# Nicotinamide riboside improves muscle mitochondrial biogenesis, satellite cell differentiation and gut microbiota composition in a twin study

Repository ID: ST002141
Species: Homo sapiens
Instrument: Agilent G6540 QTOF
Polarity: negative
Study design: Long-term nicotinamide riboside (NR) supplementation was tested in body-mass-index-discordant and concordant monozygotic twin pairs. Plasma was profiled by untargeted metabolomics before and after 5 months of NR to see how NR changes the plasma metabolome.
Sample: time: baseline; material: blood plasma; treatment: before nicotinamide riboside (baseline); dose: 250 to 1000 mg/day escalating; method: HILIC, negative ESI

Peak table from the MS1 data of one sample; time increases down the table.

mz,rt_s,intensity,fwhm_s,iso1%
426.989,78,1.1e3,21,-
492.996,78,1.1e3,5,-
859.019,78,8.4e2,5,-
755.007,78,8.3e2,31,-
448.993,78,8.2e2,6,-
312.992,79,1.1e3,4,-
618.993,79,1.1e3,9,-
514.991,79,9.2e2,5,-
414.999,79,8.4e2,6,-
338.994,79,1.2e3,7,-
534.996,79,1.1e3,14,-
529.000,79,9.4e2,9,-
504.311,79,9.2e2,3,-
284.999,79,8.9e2,6,-
697.010,79,8.6e2,4,-
352.998,79,8.5e2,10,-
693.004,79,8.3e2,8,-
613.010,79,8.1e2,6,-
637.005,80,1.1e3,20,-
640.994,80,9.5e2,8,-
695.009,80,9.1e2,3,-
757.005,80,8.0e2,31,-
781.006,80,7.9e2,22,-
341.004,81,1.2e3,8,-
392.989,81,1.2e3,12,-
523.001,81,1.1e3,2,-
476.996,81,1.0e3,25,-
502.997,81,9.5e2,15,-
650.998,81,9.5e2,10,-
737.003,81,9.2e2,22,-
518.990,81,8.9e2,4,-
813.002,81,8.6e2,29,-
819.011,81,8.6e2,7,-
791.016,81,8.0e2,6,-
386.994,81,1.2e3,2,-
384.995,81,1.1e3,10,-
394.990,81,1.1e3,7,-
494.996,81,1.1e3,34,-
354.995,81,9.6e2,13,-
364.989,81,9.3e2,6,-
286.989,81,8.2e2,6,-
733.000,81,8.1e2,11,-
489.002,82,1.2e3,4,-
186.104,82,1.2e3,23,-
1530.996,82,1.2e3,3,-
403.002,82,1.2e3,6,-
549.007,82,8.8e2,4,-
775.012,82,7.9e2,4,-
444.993,82,1.0e3,11,-
513.001,82,9.6e2,22,-
1103.648,82,8.9e2,4,52
1025.633,82,8.4e2,3,-
339.002,82,8.2e2,4,-
699.009,82,7.8e2,6,-
294.989,83,1.2e3,5,-
530.998,83,1.1e3,20,-
560.999,83,1.0e3,25,-
644.999,83,1.0e3,10,-
536.998,83,8.6e2,4,-
802.996,83,8.3e2,6,-
752.996,83,8.1e2,4,-
101.024,84,1.0e3,3,-
508.997,84,9.3e2,19,-
378.995,84,9.3e2,33,-
526.315,84,8.7e2,3,-
348.997,84,8.5e2,7,-
725.001,84,8.4e2,25,-
424.990,84,1.2e3,8,-
414.997,84,1.0e3,40,-
500.998,84,9.5e2,9,-
638.999,84,9.5e2,2,-
616.994,84,8.7e2,4,-
709.003,85,1.1e3,24,-
386.991,85,1.0e3,9,-
442.998,85,9.8e2,9,-
246.997,85,8.6e2,15,-
458.992,85,1.2e3,40,-
402.997,85,1.1e3,21,-
404.999,85,1.1e3,42,-
606.997,85,1.0e3,47,-
487.001,85,1.0e3,23,-
632.999,85,9.9e2,18,-
562.992,85,9.7e2,7,-
483.000,85,9.3e2,8,-
474.993,85,9.3e2,14,-
396.989,85,9.0e2,4,-
524.992,85,8.5e2,4,-
727.001,85,8.1e2,5,-
791.006,85,7.9e2,26,-
354.990,86,1.2e3,15,-
759.004,86,1.1e3,12,-
332.996,86,1.1e3,20,-
342.990,86,1.0e3,13,-
803.007,86,1.0e3,25,-
506.995,86,1.0e3,21,-
570.998,86,9.8e2,32,-
544.998,86,9.5e2,34,-
398.999,86,9.5e2,11,-
240.993,86,9.3e2,10,-
512.991,86,8.9e2,4,-
528.995,86,8.4e2,4,-
499.003,87,1.2e3,5,-
582.998,87,1.1e3,51,-
714.999,87,1.0e3,4,-
675.003,87,1.0e3,15,-
579.002,87,9.3e2,24,-
794.997,87,9.0e2,14,-
272.996,87,8.8e2,15,-
777.005,87,8.5e2,21,-
799.002,87,8.0e2,6,-
274.994,87,1.2e3,26,-
226.995,87,1.2e3,21,-
552.997,87,1.1e3,21,-
689.005,87,1.0e3,36,-
426.993,87,1.0e3,16,-
599.002,87,9.4e2,13,-
542.993,87,8.9e2,15,-
291.007,87,8.2e2,7,-
721.010,87,8.1e2,7,-
597.001,88,1.1e3,36,-
366.994,88,1.1e3,34,-
296.999,88,1.0e3,9,-
484.998,88,1.0e3,13,-
663.001,88,1.0e3,65,-
504.999,88,1.0e3,8,-
807.008,88,9.8e2,29,-
412.992,88,9.7e2,24,-
411.000,88,9.6e2,4,-
558.997,88,9.4e2,15,-
669.001,88,8.4e2,17,-
739.000,88,8.3e2,21,-
749.011,88,7.9e2,11,-
376.993,89,1.2e3,18,-
520.997,89,1.0e3,18,-
565.000,89,1.0e3,28,-
362.992,89,1.0e3,21,-
647.004,89,8.7e2,12,-
650.999,89,8.5e2,6,-
481.000,89,8.5e2,5,-
412.999,89,7.9e2,4,-
838.999,89,7.9e2,17,-
594.999,89,1.0e3,21,-
488.996,89,1.0e3,39,-
743.005,89,1.0e3,30,-
683.002,89,9.9e2,28,-
508.990,89,9.6e2,7,-
611.000,89,9.2e2,55,-
330.998,89,8.9e2,10,-
805.007,89,8.4e2,21,-
801.008,89,8.4e2,36,-
568.997,89,7.9e2,12,-
314.992,90,1.2e3,54,-
649.002,90,1.1e3,28,-
396.996,90,1.1e3,26,-
585.001,90,1.1e3,5,-
456.996,90,9.8e2,21,-
222.765,90,9.2e2,4,-
663.010,90,9.0e2,7,-
547.004,90,8.9e2,6,-
849.007,90,8.8e2,21,-
823.010,90,8.3e2,11,-
715.006,90,8.3e2,12,-
338.992,90,1.1e3,6,-
182.825,90,1.1e3,2,-
80.917,90,9.9e2,2,-
841.008,90,8.8e2,7,-
829.007,90,8.8e2,28,-
761.003,90,8.7e2,65,-
843.006,90,8.6e2,19,-
697.003,90,8.4e2,10,-
286.992,90,8.3e2,17,-
695.008,90,8.2e2,12,-
386.996,90,7.9e2,5,-
574.251,91,1.2e3,3,-
224.763,91,1.1e3,4,-
670.999,91,1.1e3,13,-
719.007,91,9.5e2,12,-
492.995,91,9.4e2,21,-
525.002,91,9.4e2,6,-
640.994,91,9.0e2,9,-
616.995,91,8.6e2,23,-
534.992,92,9.5e2,10,-
430.993,92,9.3e2,10,-
703.003,92,9.2e2,34,-
316.995,92,9.1e2,10,-
543.002,92,8.7e2,7,-
811.008,92,8.2e2,10,-
745.001,92,8.1e2,31,-
590.998,92,8.0e2,4,-
450.994,92,1.1e3,8,-
634.995,92,8.3e2,9,-
502.999,93,8.6e2,3,-
632.991,93,8.6e2,9,-
619.000,94,1.1e3,47,-
699.003,94,1.0e3,28,-
322.993,94,9.7e2,26,-
320.997,94,9.4e2,14,-
370.998,95,1.2e3,7,-
262.993,95,1.1e3,25,-
236.980,95,8.7e2,12,-
